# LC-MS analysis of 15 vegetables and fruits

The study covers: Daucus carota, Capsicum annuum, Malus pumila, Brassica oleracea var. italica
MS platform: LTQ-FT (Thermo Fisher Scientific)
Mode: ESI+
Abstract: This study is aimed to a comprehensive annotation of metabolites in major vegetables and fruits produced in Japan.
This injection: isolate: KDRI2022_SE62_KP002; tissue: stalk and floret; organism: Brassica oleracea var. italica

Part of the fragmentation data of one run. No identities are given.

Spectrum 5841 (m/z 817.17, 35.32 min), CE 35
588.67[612] | 600.18[643] | 668.22[970] | 681.99[920] | 704.33[739] | 706.46[941] | 764.43[559] | 771.32[629] | 773.25[1000] | 782.81[710]

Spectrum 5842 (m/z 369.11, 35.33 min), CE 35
130.02[27] | 130.99[31] | 174.20[21] | 175.02[21] | 206.98[576] | 207.98[1000] | 249.10[27] | 250.02[43] | 352.01[66]

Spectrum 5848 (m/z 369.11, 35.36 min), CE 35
130.02[34] | 174.08[21] | 206.93[1000]

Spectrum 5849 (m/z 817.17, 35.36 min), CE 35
347.33[754] | 362.22[332] | 385.84[335] | 425.24[316] | 477.24[326] | 498.53[327] | 704.54[456] | 793.23[1000] | 798.58[964] | 799.40[510]

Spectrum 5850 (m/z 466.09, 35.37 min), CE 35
302.98[262] | 304.05[1000] | 359.10[139] | 368.63[75] | 389.16[148] | 390.07[488] | 407.00[119] | 421.04[140] | 447.79[364] | 448.40[91]

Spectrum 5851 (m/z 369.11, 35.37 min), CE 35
129.90[28] | 130.90[28] | 174.01[25] | 175.06[32] | 206.98[678] | 207.99[1000] | 248.92[25] | 250.01[74] | 334.21[25] | 352.09[86]

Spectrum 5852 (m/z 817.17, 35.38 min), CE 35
387.83[504] | 680.41[478] | 736.88[1000] | 742.11[482] | 751.10[633] | 763.89[754] | 782.98[502] | 787.57[667] | 792.64[525] | 808.94[759]

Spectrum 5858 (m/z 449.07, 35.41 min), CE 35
207.03[341] | 260.90[140] | 287.08[1000] | 318.17[90] | 367.91[122] | 368.93[635] | 375.86[91] | 413.20[82] | 426.12[165] | 431.14[719]

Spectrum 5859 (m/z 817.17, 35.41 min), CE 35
501.28[220] | 697.36[271] | 704.46[332] | 729.66[638] | 759.46[329] | 775.07[217] | 782.57[494] | 799.43[1000] | 800.37[508] | 801.21[251]

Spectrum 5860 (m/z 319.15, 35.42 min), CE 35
259.04[32] | 277.09[1000] | 284.15[703] | 301.13[169] | 302.05[193]

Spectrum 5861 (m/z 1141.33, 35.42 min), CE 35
611.31[250] | 731.83[312] | 735.25[150] | 793.47[215] | 893.33[173] | 1059.45[166] | 1065.19[1000] | 1088.80[739] | 1103.74[240] | 1124.80[891]

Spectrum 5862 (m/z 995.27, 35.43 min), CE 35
730.62[111] | 756.11[178] | 780.30[115] | 788.43[111] | 832.43[110] | 842.86[195] | 934.19[217] | 958.76[190] | 968.71[318] | 981.55[1000]

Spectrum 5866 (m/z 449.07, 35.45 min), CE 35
130.06[97] | 206.94[385] | 273.10[238] | 287.06[1000] | 319.24[101] | 352.07[102] | 368.84[207] | 430.22[121] | 431.19[265] | 442.35[121]

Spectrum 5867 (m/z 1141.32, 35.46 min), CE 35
751.39[249] | 773.05[178] | 866.40[173] | 870.71[247] | 891.00[454] | 991.45[602] | 1051.56[327] | 1066.20[523] | 1121.38[1000] | 1124.14[183]

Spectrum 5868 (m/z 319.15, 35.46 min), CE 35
259.19[22] | 277.10[1000] | 284.11[708] | 301.12[157] | 302.07[197]

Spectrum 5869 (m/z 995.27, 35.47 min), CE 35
885.07[262] | 955.17[258] | 955.79[466] | 958.76[330] | 971.51[243] | 977.00[852] | 978.81[284] | 979.83[262] | 981.52[1000] | 982.37[542]

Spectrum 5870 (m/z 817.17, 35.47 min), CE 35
661.80[239] | 704.86[205] | 740.35[290] | 764.50[368] | 765.24[372] | 782.42[580] | 783.51[509] | 787.73[325] | 800.45[1000] | 807.13[518]

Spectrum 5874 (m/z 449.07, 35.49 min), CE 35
184.06[95] | 206.94[278] | 212.07[343] | 273.19[138] | 287.11[1000] | 302.32[146] | 369.13[437] | 403.32[107] | 431.12[429] | 432.01[107]

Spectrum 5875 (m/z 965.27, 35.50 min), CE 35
641.13[294] | 783.04[263] | 820.91[312] | 892.29[235] | 893.91[320] | 907.77[391] | 923.16[287] | 927.83[1000] | 932.14[627] | 948.65[324]

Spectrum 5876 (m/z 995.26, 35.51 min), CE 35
653.40[133] | 914.91[99] | 950.21[98] | 958.28[630] | 969.09[283] | 975.66[184] | 977.06[186] | 978.98[1000] | 980.11[190] | 981.49[939]

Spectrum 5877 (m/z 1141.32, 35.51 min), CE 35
371.40[542] | 550.95[180] | 701.24[385] | 785.97[266] | 841.65[207] | 916.61[1000] | 1067.07[209] | 1078.97[402] | 1096.95[372] | 1099.22[254]

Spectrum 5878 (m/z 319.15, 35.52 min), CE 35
259.13[31] | 277.10[1000] | 284.11[698] | 301.12[164] | 302.04[180]

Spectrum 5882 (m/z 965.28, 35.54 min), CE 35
461.28[703] | 728.59[834] | 838.61[678] | 869.25[812] | 878.33[872] | 896.15[1000] | 927.87[838] | 932.07[568] | 946.41[842] | 952.06[548]

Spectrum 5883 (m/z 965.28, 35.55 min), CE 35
713.42[417] | 801.22[387] | 816.59[401] | 837.27[592] | 899.16[382] | 900.92[537] | 908.05[612] | 921.09[545] | 927.65[733] | 932.70[1000]

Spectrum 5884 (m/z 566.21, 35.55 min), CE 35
207.00[420] | 224.98[1000] | 324.66[167] | 369.22[62] | 385.46[64] | 386.40[301] | 530.60[112] | 547.34[141] | 548.43[269] | 557.18[117]

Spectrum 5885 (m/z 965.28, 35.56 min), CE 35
768.72[938] | 816.51[902] | 817.55[816] | 818.74[401] | 846.47[942] | 865.30[1000] | 877.86[548] | 899.66[594] | 930.71[418] | 955.72[705]

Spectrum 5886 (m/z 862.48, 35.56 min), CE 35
736.39[30] | 754.43[52] | 772.37[98] | 790.39[253] | 808.47[1000] | 826.42[658] | 844.48[454]

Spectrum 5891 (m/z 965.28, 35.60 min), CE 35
478.87[329] | 640.99[770] | 744.56[370] | 762.48[383] | 803.10[460] | 902.70[333] | 907.35[554] | 913.91[369] | 932.37[1000] | 947.37[584]

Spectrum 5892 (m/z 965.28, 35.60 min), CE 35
641.15[1000] | 642.10[406] | 803.04[750] | 904.41[540] | 922.27[489] | 925.42[787] | 927.98[456] | 932.26[846] | 937.44[611] | 950.42[502]

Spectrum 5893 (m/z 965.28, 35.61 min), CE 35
460.76[245] | 481.28[275] | 625.15[584] | 743.45[332] | 827.60[402] | 836.78[788] | 884.43[346] | 902.55[255] | 929.33[1000] | 943.07[527]

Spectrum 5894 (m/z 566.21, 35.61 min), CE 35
206.98[468] | 224.93[1000] | 324.87[155] | 386.31[271] | 386.93[79] | 530.54[99] | 547.36[198] | 548.08[106] | 548.74[235] | 556.60[100]

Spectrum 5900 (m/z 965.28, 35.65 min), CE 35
359.27[457] | 479.11[521] | 622.88[246] | 640.83[863] | 803.01[1000] | 816.69[207] | 892.56[214] | 932.23[224] | 946.94[259] | 952.30[262]

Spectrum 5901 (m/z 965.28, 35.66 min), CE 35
496.43[302] | 643.04[384] | 693.89[304] | 746.00[528] | 824.22[537] | 845.99[893] | 923.03[524] | 925.23[337] | 933.42[1000] | 936.69[801]

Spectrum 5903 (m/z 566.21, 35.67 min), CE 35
207.10[397] | 224.97[1000] | 324.96[160] | 386.36[348] | 509.25[67] | 530.79[192] | 547.56[223] | 548.52[376] | 556.63[73] | 557.49[115]

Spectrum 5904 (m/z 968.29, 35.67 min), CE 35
646.20[178] | 787.33[178] | 794.29[178] | 838.35[185] | 861.99[1000] | 882.84[215] | 918.85[484] | 925.17[377] | 949.96[224] | 950.90[201]

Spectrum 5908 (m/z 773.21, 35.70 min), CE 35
287.04[880] | 430.83[51] | 449.03[1000] | 572.33[34] | 592.94[37] | 600.81[32] | 611.00[848] | 718.23[35] | 754.30[46] | 755.37[71]

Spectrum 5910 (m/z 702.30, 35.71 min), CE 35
219.13[1000] | 245.06[385] | 246.13[152] | 457.05[174] | 522.31[233] | 556.02[142] | 642.86[199] | 658.53[133] | 665.40[161] | 684.34[335]

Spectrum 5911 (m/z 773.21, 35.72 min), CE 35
287.06[168] | 288.17[231] | 448.91[182] | 450.00[265] | 611.08[192] | 612.03[315] | 702.45[334] | 720.37[1000] | 738.30[911] | 756.43[615]

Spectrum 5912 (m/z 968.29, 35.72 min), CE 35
357.61[375] | 687.55[317] | 765.58[212] | 867.60[277] | 872.86[335] | 886.02[235] | 935.72[609] | 941.62[467] | 946.32[1000] | 950.83[160]

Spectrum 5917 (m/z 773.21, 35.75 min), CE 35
287.05[863] | 329.04[52] | 413.02[22] | 431.16[47] | 449.02[958] | 593.07[30] | 611.02[1000] | 754.37[58]

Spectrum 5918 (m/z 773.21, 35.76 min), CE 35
287.12[64] | 449.08[54] | 450.04[86] | 612.11[95] | 684.36[145] | 702.27[213] | 720.38[1000] | 738.36[667] | 755.71[125] | 756.43[338]

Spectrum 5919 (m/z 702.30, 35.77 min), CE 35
219.07[1000] | 236.96[141] | 245.05[103] | 457.12[124] | 522.64[93] | 592.25[250] | 642.17[198] | 683.33[101] | 684.38[303] | 692.29[83]

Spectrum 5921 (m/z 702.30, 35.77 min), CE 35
219.13[783] | 220.09[421] | 628.54[458] | 657.36[526] | 668.24[494] | 669.79[559] | 684.27[506] | 685.38[1000] | 686.33[440] | 693.72[477]

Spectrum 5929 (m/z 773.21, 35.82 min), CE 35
287.10[811] | 329.22[46] | 449.04[1000] | 611.01[905] | 746.18[21] | 754.47[32]

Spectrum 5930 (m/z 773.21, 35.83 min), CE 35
287.08[52] | 450.11[30] | 611.21[39] | 612.16[28] | 666.29[43] | 684.47[82] | 702.31[289] | 720.42[1000] | 738.40[673] | 756.33[439]

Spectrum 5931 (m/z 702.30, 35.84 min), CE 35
219.04[1000] | 236.77[194] | 627.16[87] | 641.85[239] | 662.24[94] | 663.49[86] | 677.91[96] | 683.42[137] | 684.39[225] | 691.29[93]

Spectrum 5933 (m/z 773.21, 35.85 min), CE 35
648.36[46] | 684.42[74] | 702.38[201] | 703.42[75] | 720.40[1000] | 721.45[312] | 738.36[722] | 739.45[272] | 756.35[528] | 757.40[174]

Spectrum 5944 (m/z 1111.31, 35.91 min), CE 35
459.07[516] | 677.49[365] | 695.17[427] | 798.95[484] | 860.35[443] | 896.62[439] | 949.58[399] | 973.97[1000] | 1044.49[994] | 1050.43[400]

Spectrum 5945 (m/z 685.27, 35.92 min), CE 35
219.17[269] | 450.31[152] | 503.39[180] | 569.29[1000] | 570.26[550] | 634.16[116] | 648.31[111] | 666.51[424] | 667.38[700] | 676.02[172]

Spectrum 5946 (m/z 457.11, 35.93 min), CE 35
359.18[42] | 439.14[1000]

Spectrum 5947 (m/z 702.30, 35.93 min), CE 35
219.11[592] | 488.24[508] | 570.48[459] | 627.03[422] | 628.26[402] | 638.92[390] | 657.14[500] | 666.32[436] | 667.31[429] | 691.04[1000]

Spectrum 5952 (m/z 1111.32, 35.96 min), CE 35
649.23[595] | 657.18[534] | 965.33[339] | 973.98[662] | 974.81[602] | 1009.01[382] | 1036.30[302] | 1051.16[486] | 1074.98[666] | 1093.32[1000]

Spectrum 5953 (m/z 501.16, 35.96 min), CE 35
144.84[51] | 176.96[641] | 320.91[109] | 339.10[1000] | 403.22[21] | 420.46[25] | 481.17[24] | 482.51[21] | 483.31[51] | 491.74[27]

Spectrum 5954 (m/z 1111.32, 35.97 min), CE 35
848.46[153] | 883.76[290] | 932.52[155] | 974.48[378] | 979.73[354] | 984.74[151] | 1088.54[214] | 1093.52[296] | 1094.86[1000] | 1095.63[453]

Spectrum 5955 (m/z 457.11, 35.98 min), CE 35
359.20[33] | 439.12[1000]

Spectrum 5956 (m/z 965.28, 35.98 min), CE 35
744.66[530] | 767.34[771] | 826.64[484] | 852.95[1000] | 855.74[532] | 898.48[487] | 916.00[497] | 917.78[833] | 923.68[543] | 946.84[643]

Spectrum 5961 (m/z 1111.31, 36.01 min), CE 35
724.45[231] | 847.64[391] | 926.24[289] | 927.52[212] | 979.30[468] | 995.42[174] | 1002.75[517] | 1017.87[230] | 1031.24[367] | 1086.52[1000]

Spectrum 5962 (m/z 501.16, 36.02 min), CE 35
144.95[26] | 176.94[359] | 321.10[74] | 339.12[1000] | 455.13[30] | 483.29[25] | 492.97[20]

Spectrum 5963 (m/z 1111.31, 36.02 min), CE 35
716.74[382] | 979.38[460] | 989.94[478] | 1018.89[350] | 1075.10[414] | 1076.36[381] | 1084.24[614] | 1087.11[484] | 1092.68[1000] | 1095.16[759]

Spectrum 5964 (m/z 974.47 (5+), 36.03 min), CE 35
751.57[409] | 842.28[348] | 932.26[520] | 961.10[542] | 1015.05[415] | 1111.70[402] | 1122.81[1000] | 1140.39[458] | 1142.36[344] | 1181.26[340]

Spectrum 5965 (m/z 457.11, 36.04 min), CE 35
359.22[43] | 439.13[1000]

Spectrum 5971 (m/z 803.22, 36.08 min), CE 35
317.05[1000] | 461.22[36] | 479.04[259] | 623.10[67] | 641.01[198] | 725.62[34] | 761.08[34] | 776.04[34] | 784.32[48] | 785.32[67]

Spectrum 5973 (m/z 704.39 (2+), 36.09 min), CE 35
641.11[232] | 646.24[196] | 650.18[235] | 655.22[191] | 659.26[245] | 664.10[296] | 668.07[359] | 673.15[1000] | 677.27[387] | 686.22[986]

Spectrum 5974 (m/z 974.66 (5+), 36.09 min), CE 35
838.15[760] | 842.55[638] | 932.02[728] | 932.78[642] | 961.04[1000] | 1015.21[831] | 1093.66[689] | 1111.50[774] | 1122.70[963] | 1123.52[844]

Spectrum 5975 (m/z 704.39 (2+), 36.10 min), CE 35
637.38[174] | 641.37[206] | 650.24[286] | 655.42[157] | 659.37[263] | 664.38[382] | 668.16[287] | 673.38[1000] | 677.19[255] | 686.29[871]

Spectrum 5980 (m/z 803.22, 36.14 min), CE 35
317.05[1000] | 359.08[53] | 461.05[59] | 479.13[420] | 574.35[114] | 640.45[48] | 641.07[346] | 683.31[34] | 784.30[46] | 785.31[40]

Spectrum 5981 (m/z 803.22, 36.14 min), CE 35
317.06[1000] | 318.01[565] | 479.05[536] | 480.12[330] | 575.46[223] | 640.88[428] | 641.97[288] | 684.39[223] | 785.35[381] | 786.37[299]

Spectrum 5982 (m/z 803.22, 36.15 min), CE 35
316.99[716] | 318.20[526] | 319.12[834] | 481.04[504] | 641.03[381] | 642.46[441] | 643.11[1000] | 685.22[376] | 786.47[575] | 787.36[657]

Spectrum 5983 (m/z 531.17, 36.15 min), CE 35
207.00[163] | 369.13[1000] | 397.99[46] | 513.22[41] | 514.26[23]

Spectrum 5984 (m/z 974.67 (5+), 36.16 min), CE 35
751.48[657] | 838.09[667] | 927.80[730] | 932.26[898] | 960.93[781] | 989.42[646] | 1015.06[643] | 1122.71[1000] | 1123.34[729] | 1140.38[990]

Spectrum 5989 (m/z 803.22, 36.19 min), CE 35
317.16[1000] | 461.07[39] | 479.04[695] | 574.29[119] | 575.30[33] | 641.05[641] | 683.17[48] | 684.29[32] | 784.25[88] | 785.22[51]

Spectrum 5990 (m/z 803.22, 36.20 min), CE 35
302.06[23] | 317.06[1000] | 359.15[43] | 460.97[41] | 479.10[795] | 575.24[26] | 640.95[829] | 684.28[26] | 785.21[46]

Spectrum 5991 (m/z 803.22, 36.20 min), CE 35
317.19[643] | 318.08[691] | 319.02[968] | 479.03[586] | 480.16[709] | 481.03[664] | 514.39[233] | 643.20[1000] | 717.42[344] | 787.28[421]

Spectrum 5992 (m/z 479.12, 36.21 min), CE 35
317.08[1000]

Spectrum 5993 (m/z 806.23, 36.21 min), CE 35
317.08[459] | 318.08[545] | 482.17[307] | 514.07[308] | 761.30[340] | 769.24[371] | 787.17[1000] | 788.18[488] | 788.78[392] | 789.45[351]

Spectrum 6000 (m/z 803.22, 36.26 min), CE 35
317.10[742] | 359.12[36] | 461.09[46] | 479.05[1000] | 640.93[945] | 684.35[22] | 785.18[41]

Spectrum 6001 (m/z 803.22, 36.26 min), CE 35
317.17[1000] | 318.28[302] | 319.03[385] | 481.17[668] | 564.51[188] | 643.02[982] | 690.41[169] | 702.65[248] | 759.55[159] | 787.08[206]

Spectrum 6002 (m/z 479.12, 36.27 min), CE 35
317.07[1000]

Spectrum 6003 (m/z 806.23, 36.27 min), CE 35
352.81[481] | 440.23[712] | 480.46[897] | 482.27[513] | 537.48[541] | 642.11[573] | 644.23[1000] | 698.36[789] | 778.57[774] | 787.01[799]

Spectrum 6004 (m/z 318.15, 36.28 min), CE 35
159.12[224] | 186.99[733] | 215.01[184] | 264.85[281] | 282.96[184] | 286.15[389] | 300.10[413] | 301.00[386] | 303.06[1000] | 304.18[163]

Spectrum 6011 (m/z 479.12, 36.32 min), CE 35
317.07[1000]

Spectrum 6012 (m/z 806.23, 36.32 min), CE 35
318.04[290] | 479.95[278] | 480.91[507] | 482.26[421] | 602.27[360] | 641.96[537] | 642.70[875] | 769.58[327] | 772.57[373] | 788.27[1000]

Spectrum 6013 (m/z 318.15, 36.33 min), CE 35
143.90[283] | 157.95[457] | 175.00[807] | 186.89[354] | 258.11[296] | 282.77[197] | 286.01[300] | 300.11[965] | 301.06[1000] | 303.06[611]

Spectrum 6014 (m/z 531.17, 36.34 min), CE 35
174.97[21] | 206.92[157] | 351.02[58] | 369.09[1000] | 399.28[21] | 495.43[24] | 512.66[24] | 513.35[33] | 514.22[21]

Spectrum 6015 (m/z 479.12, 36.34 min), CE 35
317.06[515] | 318.11[1000]

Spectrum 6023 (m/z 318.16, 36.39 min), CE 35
143.94[272] | 157.01[207] | 158.00[500] | 175.02[947] | 201.00[52] | 258.09[286] | 264.96[113] | 283.08[112] | 300.13[1000] | 301.07[835]

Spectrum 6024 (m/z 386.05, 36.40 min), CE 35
208.92[84] | 239.82[76] | 256.93[1000] | 311.00[103] | 368.17[143]

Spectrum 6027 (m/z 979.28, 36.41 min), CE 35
688.03[534] | 849.98[279] | 881.66[457] | 904.59[683] | 946.42[580] | 957.36[1000] | 959.98[415] | 960.64[463] | 962.34[636] | 964.74[869]

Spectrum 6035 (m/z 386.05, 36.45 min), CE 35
208.96[84] | 239.99[67] | 256.94[1000] | 310.95[101] | 368.18[86]

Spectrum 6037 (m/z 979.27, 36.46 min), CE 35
536.28[202] | 816.48[156] | 864.68[228] | 927.17[295] | 934.74[468] | 942.08[1000] | 948.55[150] | 964.25[399] | 966.14[345] | 967.74[286]

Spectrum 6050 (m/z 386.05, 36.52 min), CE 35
208.98[91] | 239.86[78] | 256.93[1000] | 311.00[109] | 368.20[69]

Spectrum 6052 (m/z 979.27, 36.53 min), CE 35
340.99[357] | 597.07[543] | 741.42[321] | 817.05[833] | 885.61[246] | 896.58[459] | 919.83[500] | 925.79[380] | 958.49[1000] | 961.52[438]

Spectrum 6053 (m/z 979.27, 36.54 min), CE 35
692.21[180] | 817.52[152] | 829.56[118] | 841.67[182] | 890.62[198] | 936.90[194] | 942.25[276] | 950.33[417] | 951.55[192] | 956.19[1000]

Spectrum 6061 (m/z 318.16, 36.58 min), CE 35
143.92[128] | 145.01[147] | 157.02[130] | 157.98[405] | 159.04[236] | 175.00[596] | 175.98[414] | 259.11[222] | 301.01[1000] | 302.18[646]

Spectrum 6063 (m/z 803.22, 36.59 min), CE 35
317.04[463] | 479.02[1000] | 574.10[93] | 640.94[660] | 741.06[89] | 770.26[89] | 783.61[102] | 784.41[252] | 785.40[75] | 786.78[79]

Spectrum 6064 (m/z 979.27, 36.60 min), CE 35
601.53[156] | 856.16[176] | 898.75[177] | 899.95[184] | 947.07[537] | 948.76[312] | 956.30[390] | 959.21[211] | 964.72[1000] | 965.82[261]

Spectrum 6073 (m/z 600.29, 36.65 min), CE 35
204.02[784] | 274.26[64] | 292.19[129] | 366.09[712] | 421.35[85] | 437.26[151] | 438.23[1000] | 454.32[450] | 582.32[242] | 583.25[327]

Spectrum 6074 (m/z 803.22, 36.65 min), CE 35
316.99[821] | 358.97[170] | 479.11[1000] | 574.45[180] | 641.14[776] | 722.00[163] | 742.00[585] | 744.87[239] | 784.43[278] | 785.44[422]

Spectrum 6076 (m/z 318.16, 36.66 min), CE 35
144.92[163] | 158.01[317] | 158.98[281] | 159.99[199] | 175.03[372] | 176.01[461] | 176.98[386] | 260.08[266] | 302.08[1000] | 303.13[871]

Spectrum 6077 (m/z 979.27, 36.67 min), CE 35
732.20[163] | 818.25[183] | 883.56[186] | 923.03[200] | 934.11[382] | 936.42[158] | 938.49[425] | 953.88[759] | 962.17[1000] | 967.84[575]

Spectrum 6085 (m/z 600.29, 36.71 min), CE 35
204.04[881] | 274.24[101] | 292.27[155] | 366.11[738] | 421.32[126] | 437.21[184] | 438.25[1000] | 454.26[511] | 582.31[214] | 583.31[390]

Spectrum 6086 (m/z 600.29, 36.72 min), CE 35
204.00[1000] | 366.16[721] | 367.17[236] | 437.49[215] | 438.31[977] | 439.25[510] | 454.28[407] | 455.26[206] | 583.29[454] | 584.38[234]

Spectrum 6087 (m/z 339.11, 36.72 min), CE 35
146.75[358] | 166.13[275] | 176.94[1000] | 292.15[407] | 295.32[276] | 311.13[298] | 321.13[662] | 322.31[305] | 327.52[368] | 330.00[461]

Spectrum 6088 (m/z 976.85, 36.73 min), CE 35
921.28[250] | 944.52[237] | 950.83[399] | 951.48[213] | 953.56[848] | 955.80[1000] | 956.78[406] | 958.61[167] | 959.43[214] | 962.94[402]

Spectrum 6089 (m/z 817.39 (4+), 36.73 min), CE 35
542.14[233] | 671.04[226] | 755.71[280] | 760.25[374] | 787.25[260] | 789.06[105] | 1007.42[163] | 1013.39[220] | 1016.56[437] | 1049.57[1000]

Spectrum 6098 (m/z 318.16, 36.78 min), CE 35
143.90[302] | 156.93[190] | 157.94[568] | 175.05[1000] | 201.06[43] | 240.16[53] | 258.15[300] | 259.16[43] | 300.10[919] | 301.08[825]

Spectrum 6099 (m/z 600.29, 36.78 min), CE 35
204.06[904] | 274.27[129] | 292.24[160] | 366.15[670] | 421.30[153] | 437.52[264] | 438.26[1000] | 454.30[528] | 582.32[216] | 583.39[384]

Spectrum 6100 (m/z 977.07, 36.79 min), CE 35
933.16[155] | 937.15[132] | 942.26[259] | 944.56[283] | 953.62[962] | 956.03[1000] | 958.54[338] | 962.66[278] | 963.73[186] | 965.14[173]

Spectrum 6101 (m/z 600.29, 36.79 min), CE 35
204.00[1000] | 205.06[230] | 366.11[597] | 367.16[213] | 438.29[881] | 439.26[483] | 454.31[445] | 455.25[225] | 583.25[429] | 584.27[219]

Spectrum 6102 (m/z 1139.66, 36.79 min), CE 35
1096.06[129] | 1098.81[202] | 1101.15[158] | 1102.00[493] | 1109.53[173] | 1111.93[234] | 1112.61[183] | 1115.30[1000] | 1123.65[99] | 1125.18[122]

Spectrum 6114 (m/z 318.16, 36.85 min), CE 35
111.98[42] | 143.90[296] | 156.98[186] | 158.01[520] | 175.02[1000] | 201.10[46] | 258.02[247] | 259.09[42] | 300.14[926] | 301.13[762]

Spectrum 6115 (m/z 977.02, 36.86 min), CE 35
944.81[315] | 951.00[129] | 953.86[202] | 955.57[181] | 956.25[1000] | 958.67[299] | 961.99[168] | 962.91[118] | 964.59[179] | 965.78[154]

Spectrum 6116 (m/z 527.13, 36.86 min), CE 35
161.90[349] | 324.01[1000]

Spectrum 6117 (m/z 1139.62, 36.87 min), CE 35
1077.67[183] | 1096.37[209] | 1098.91[269] | 1102.20[341] | 1109.38[364] | 1112.10[381] | 1112.73[239] | 1115.18[1000] | 1117.89[280] | 1124.65[154]

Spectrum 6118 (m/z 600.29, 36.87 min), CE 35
203.99[1000] | 205.10[219] | 366.09[425] | 438.28[883] | 439.26[470] | 454.31[478] | 455.28[267] | 582.50[251] | 583.34[424] | 584.38[261]

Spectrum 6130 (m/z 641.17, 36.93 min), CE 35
317.08[252] | 479.06[1000]

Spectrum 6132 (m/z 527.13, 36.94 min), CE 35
161.92[394] | 324.04[1000]

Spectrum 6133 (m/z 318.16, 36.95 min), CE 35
111.89[35] | 143.98[322] | 156.99[254] | 157.97[576] | 175.00[921] | 200.99[46] | 240.09[44] | 258.11[289] | 300.13[1000] | 301.14[762]
